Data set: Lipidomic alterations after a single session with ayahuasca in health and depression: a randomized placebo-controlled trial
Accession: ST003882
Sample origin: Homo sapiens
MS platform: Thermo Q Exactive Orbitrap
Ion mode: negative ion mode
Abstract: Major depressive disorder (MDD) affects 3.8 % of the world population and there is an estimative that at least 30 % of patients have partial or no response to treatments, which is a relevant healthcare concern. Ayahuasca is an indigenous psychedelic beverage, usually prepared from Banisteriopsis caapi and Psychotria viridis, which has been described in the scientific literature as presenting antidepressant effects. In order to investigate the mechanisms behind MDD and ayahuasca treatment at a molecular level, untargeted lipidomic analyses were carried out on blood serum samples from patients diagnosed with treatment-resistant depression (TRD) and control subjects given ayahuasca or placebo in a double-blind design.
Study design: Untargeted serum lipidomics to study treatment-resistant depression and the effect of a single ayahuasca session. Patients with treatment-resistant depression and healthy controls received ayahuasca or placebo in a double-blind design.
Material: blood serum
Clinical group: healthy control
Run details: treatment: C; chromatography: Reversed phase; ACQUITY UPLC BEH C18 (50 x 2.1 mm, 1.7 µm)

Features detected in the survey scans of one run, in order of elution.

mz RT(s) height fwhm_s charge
405.213 545 1.3e5 12 -
548.258 546 2.7e5 13 -
361.187 546 1.6e5 17 -
466.045 546 1.5e5 7 -
605.250 546 1.5e5 7 -
299.150 547 2.2e5 64 -
522.238 547 2.0e5 34 -
200.174 547 1.9e5 11 -
217.088 547 1.9e5 43 -
694.302 547 1.7e5 6 -
257.139 547 2.6e5 33 -
318.995 547 2.0e5 11 -
396.983 547 1.6e5 9 -
116.080 547 1.5e5 11 -
217.017 547 1.5e5 13 -
392.905 547 1.4e5 8 -
408.287 547 1.3e5 17 -
445.267 548 3.4e5 11 -
640.266 548 2.5e5 39 -
243.124 548 2.3e5 87 -
603.306 548 2.3e5 10 -
647.511 548 2.2e5 9 -
686.568 548 2.1e5 19 -
176.981 549 1.8e5 9 -
495.318 549 1.6e5 5 -
356.965 549 1.4e5 14 -
294.179 549 1.3e5 9 -
116.453 549 1.3e5 77 -
311.902 549 1.3e5 5 -
256.946 549 1.2e5 13 -
315.927 549 1.2e5 10 -
525.309 549 3.0e5 63 -
141.011 549 2.9e5 9 -
532.286 549 1.7e5 8 -
343.176 549 1.5e5 6 -
255.949 549 1.4e5 11 -
642.263 549 1.3e5 4 -
787.596 550 3.1e5 12 -
369.301 550 1.9e5 7 -
259.119 550 1.7e5 10 -
140.972 550 1.7e5 41 -
407.293 550 1.6e5 11 -
621.262 550 1.5e5 6 -
159.976 550 1.3e5 8 -
245.103 550 1.0e5 7 -
676.292 551 3.4e5 7 1
595.276 551 3.3e5 28 -
151.040 551 3.0e5 34 -
242.176 551 2.2e5 19 -
354.014 551 2.2e5 18 -
387.273 551 2.2e5 13 -
345.155 551 2.2e5 11 -
588.306 551 2.0e5 17 -
519.349 551 1.9e5 19 -
327.254 551 1.8e5 16 -
300.263 551 1.8e5 7 -
279.039 551 1.7e5 7 -
517.280 551 1.5e5 16 -
173.082 551 1.4e5 10 -
116.455 551 1.1e5 7 -
269.013 552 1.5e5 19 -
551.343 552 1.4e5 12 -
635.562 552 1.3e5 14 -
199.134 552 1.8e5 41 -
448.997 552 1.3e5 9 -
141.092 552 1.3e5 9 -
673.348 552 1.3e5 6 -
162.020 552 1.3e5 16 -
112.982 553 1.4e5 6 -
485.213 553 1.4e5 8 -
681.302 554 1.7e5 18 -
641.262 554 2.9e5 54 -
479.305 554 2.3e5 14 -
100.934 554 1.7e5 6 -
669.258 554 1.5e5 12 -
204.026 554 1.0e5 10 -
137.027 555 4.0e5 26 -
271.228 555 1.9e5 12 -
870.624 555 1.2e5 4 -
313.129 555 1.2e5 7 -
381.374 556 3.6e5 6 -
465.034 556 3.0e5 7 -
563.275 556 2.0e5 8 -
264.946 556 1.9e5 15 -
415.233 556 1.9e5 11 -
767.286 556 1.4e5 6 -
245.997 556 1.3e5 11 -
387.329 556 1.3e5 9 -
270.252 556 1.3e5 16 -
303.145 556 1.2e5 5 -
691.561 556 1.0e5 4 -
586.334 557 3.0e5 14 -
579.535 557 2.1e5 18 -
387.203 557 2.0e5 25 -
123.902 557 1.9e5 43 -
257.103 557 1.8e5 8 -
532.982 557 1.6e5 5 -
445.243 557 1.6e5 9 -
126.987 557 1.1e5 4 -
802.265 557 1.1e5 7 -
196.994 557 1.8e5 8 -
642.263 557 1.4e5 7 -
597.349 557 1.1e5 7 -
642.542 558 1.7e5 13 -
343.176 558 1.6e5 24 -
157.050 558 1.1e5 9 -
741.333 558 9.7e4 6 -
141.011 559 2.8e5 26 -
202.997 559 2.2e5 17 -
371.171 559 1.5e5 34 -
141.053 559 8.5e4 6 -
201.113 559 2.7e5 45 -
301.166 559 1.7e5 33 -
176.981 559 1.5e5 13 -
375.203 559 1.4e5 10 -
457.998 559 1.3e5 14 -
415.198 559 1.2e5 6 -
169.017 559 1.1e5 17 -
429.212 559 1.1e5 7 -
234.158 560 2.2e5 12 -
215.129 560 1.7e5 45 -
255.949 560 1.2e5 9 -
593.316 560 1.1e5 8 -
603.306 561 2.2e5 38 -
216.989 561 1.7e5 34 -
486.310 561 1.6e5 12 -
156.998 561 1.5e5 9 -
361.012 561 1.4e5 6 -
183.005 561 1.0e5 13 -
315.181 561 1.0e5 7 -
621.299 562 2.9e5 53 -
465.046 562 2.2e5 11 -
227.165 562 1.6e5 73 -
317.197 562 1.4e5 6 -
767.286 562 1.2e5 9 -
327.254 562 1.1e5 6 -
209.004 562 9.6e4 6 -
228.046 562 2.8e5 5 -
217.017 562 1.6e5 7 -
532.286 562 1.6e5 9 -
245.103 562 1.5e5 5 -
137.024 562 1.5e5 12 -
224.023 562 1.3e5 4 -
521.278 563 1.8e5 9 -
216.919 563 1.8e5 23 -
148.970 563 1.6e5 35 -
216.004 563 1.5e5 10 -
391.305 563 1.4e5 6 -
173.118 563 1.4e5 13 -
299.186 563 1.3e5 10 -
471.291 564 2.2e5 10 -
149.009 564 1.5e5 27 -
127.040 564 1.3e5 6 -
437.276 564 1.2e5 14 -
248.080 564 1.6e5 5 -
294.179 564 1.3e5 15 -
363.202 564 1.3e5 6 -
225.113 564 1.3e5 8 -
526.330 564 9.7e4 8 -
465.038 565 2.0e5 7 -
178.095 565 1.7e5 15 -
100.934 565 1.4e5 6 -
330.947 565 1.3e5 7 -
301.129 565 1.1e5 8 -
216.917 566 1.7e5 8 -
201.077 566 1.4e5 13 -
285.207 566 1.3e5 18 -
180.067 567 2.0e5 45 -
378.985 567 1.9e5 10 -
375.166 567 1.5e5 39 -
234.976 567 1.3e5 9 -
311.901 567 1.1e5 8 -
359.208 567 1.1e5 11 -
465.263 567 2.6e5 9 -
174.992 567 2.1e5 27 -
221.999 567 1.3e5 8 -
187.134 567 1.0e5 6 -
693.301 568 9.8e4 5 -
465.575 569 1.9e5 7 -
563.281 569 1.6e5 15 -
614.984 569 1.5e5 6 -
375.203 569 1.3e5 9 -
333.155 569 1.0e5 14 -
327.254 569 1.6e5 9 -
508.481 569 1.3e5 5 -
126.905 570 1.8e5 29 -
387.330 570 1.7e5 8 -
761.596 570 1.4e5 5 -
492.247 570 1.3e5 8 -
548.315 570 1.3e5 7 -
317.197 570 1.3e5 14 -
209.004 570 1.1e5 4 -
252.979 570 1.1e5 11 -
690.364 570 1.0e5 4 -
301.077 571 1.9e5 12 -
597.349 571 1.6e5 7 -
361.187 571 1.5e5 13 -
403.233 571 1.5e5 14 -
465.047 571 1.5e5 7 -
363.043 571 1.4e5 7 -
